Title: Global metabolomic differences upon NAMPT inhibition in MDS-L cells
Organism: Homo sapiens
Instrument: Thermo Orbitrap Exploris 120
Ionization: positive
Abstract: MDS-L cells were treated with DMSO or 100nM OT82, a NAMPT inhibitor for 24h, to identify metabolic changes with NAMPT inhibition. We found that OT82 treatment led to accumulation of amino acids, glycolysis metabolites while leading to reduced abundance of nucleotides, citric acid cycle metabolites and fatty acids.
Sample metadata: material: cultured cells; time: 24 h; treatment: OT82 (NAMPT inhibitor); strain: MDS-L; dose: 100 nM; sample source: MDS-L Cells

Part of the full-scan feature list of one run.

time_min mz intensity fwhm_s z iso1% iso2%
4.06 155.994 1.1e6 23 - - -
4.06 139.963 8.3e5 18 - - -
4.06 114.964 7.4e5 16 - - -
4.06 97.515 6.3e6 24 - - -
4.06 112.528 2.4e6 21 - - -
4.06 328.916 1.1e6 14 - - -
4.07 305.900 5.3e5 15 - - -
4.08 94.045 8.5e5 10 - - -
4.08 68.993 2.4e6 1 - - -
4.10 184.986 1.2e6 3 - - -
4.10 107.020 6.0e5 12 - - -
4.10 301.474 5.2e5 12 - - -
4.10 99.014 6.9e6 5 - - -
4.10 77.999 3.2e6 22 - - -
4.10 287.889 2.2e6 15 1 5 -
4.10 195.993 1.4e6 12 - - -
4.10 138.480 5.4e5 18 - - -
4.11 111.522 9.7e5 3 - - -
4.12 137.988 5.2e5 22 - - -
4.13 68.993 2.3e6 10 - - -
4.14 90.507 1.3e6 11 - - -
4.15 184.986 1.2e6 2 - - -
4.15 148.977 7.5e5 6 - - -
4.15 156.991 6.9e5 8 - - -
4.15 91.505 5.4e5 2 - - -
4.16 105.520 7.9e5 3 - - -
4.17 171.993 1.9e6 21 - - -
4.17 199.988 1.7e6 17 - - -
4.18 111.522 8.1e5 10 - - -
4.18 116.524 7.7e5 7 - - -
4.20 276.897 5.5e5 19 - - -
4.23 184.985 9.3e5 1 - - -
4.23 99.513 4.1e6 1 - - -
4.24 115.964 8.0e5 11 - - -
4.25 184.986 8.6e5 4 - - -
4.25 99.513 3.9e6 1 - - -
4.27 68.993 1.5e6 5 - - -
4.29 99.513 3.5e6 1 - - -
4.32 90.507 9.3e5 3 - - -
4.32 184.986 7.2e5 2 - - -
4.33 90.507 5.5e5 1 - - -
4.34 90.507 8.5e5 2 - - -
4.37 68.993 8.1e5 4 - - -
4.39 90.507 6.8e5 6 - - -
4.43 68.993 5.7e5 3 - - -
4.51 90.009 7.9e5 12 - - -
4.53 99.014 1.4e6 16 - - -
4.57 90.507 5.5e5 15 - - -
